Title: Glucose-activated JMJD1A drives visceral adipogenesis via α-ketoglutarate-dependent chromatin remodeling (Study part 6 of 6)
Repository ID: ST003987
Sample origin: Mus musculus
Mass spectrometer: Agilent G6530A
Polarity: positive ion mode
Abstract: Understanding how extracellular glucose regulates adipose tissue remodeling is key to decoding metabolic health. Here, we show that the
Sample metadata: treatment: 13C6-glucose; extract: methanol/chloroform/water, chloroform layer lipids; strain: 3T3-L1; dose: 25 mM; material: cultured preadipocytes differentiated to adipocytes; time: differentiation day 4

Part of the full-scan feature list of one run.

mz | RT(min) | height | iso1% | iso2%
205.142 | 8.42 | 2.8e2 | - | -
611.501 | 8.43 | 1.0e3 | 46 | -
387.277 | 8.43 | 5.9e2 | - | -
385.277 | 8.43 | 3.9e2 | - | -
241.248 | 8.43 | 3.5e2 | - | -
369.348 | 8.43 | 3.4e2 | - | -
742.520 | 8.43 | 3.1e2 | - | -
207.160 | 8.44 | 5.0e2 | - | -
802.593 | 8.44 | 4.4e2 | 59 | -
423.341 | 8.44 | 3.4e2 | - | -
101.068 | 8.44 | 3.0e2 | - | -
283.264 | 8.45 | 9.6e2 | - | -
326.338 | 8.45 | 5.7e2 | - | -
280.264 | 8.45 | 4.8e2 | - | -
774.557 | 8.45 | 4.8e2 | - | -
288.288 | 8.45 | 2.9e2 | - | -
835.527 | 8.46 | 1.1e3 | - | -
680.502 | 8.46 | 8.2e2 | - | -
386.348 | 8.46 | 7.4e2 | - | -
252.190 | 8.46 | 6.6e2 | - | -
838.542 | 8.46 | 4.4e2 | - | -
866.574 | 8.46 | 3.3e2 | 82 | -
679.500 | 8.47 | 1.1e3 | - | -
470.418 | 8.47 | 8.6e2 | 22 | 28
582.526 | 8.47 | 6.8e2 | - | -
584.532 | 8.47 | 5.7e2 | 39 | 52
714.503 | 8.47 | 5.1e2 | 48 | 26
583.528 | 8.47 | 5.0e2 | - | -
414.301 | 8.47 | 4.1e2 | - | -
300.286 | 8.47 | 3.6e2 | - | -
396.353 | 8.47 | 3.6e2 | - | -
683.513 | 8.47 | 2.8e2 | - | -
586.541 | 8.48 | 3.7e2 | - | -
585.531 | 8.48 | 3.4e2 | - | -
282.278 | 8.48 | 3.3e2 | - | -
369.379 | 8.49 | 7.9e2 | - | -
382.374 | 8.49 | 6.3e2 | - | -
682.509 | 8.49 | 3.9e2 | - | -
199.170 | 8.49 | 3.9e2 | - | -
681.506 | 8.49 | 3.8e2 | - | -
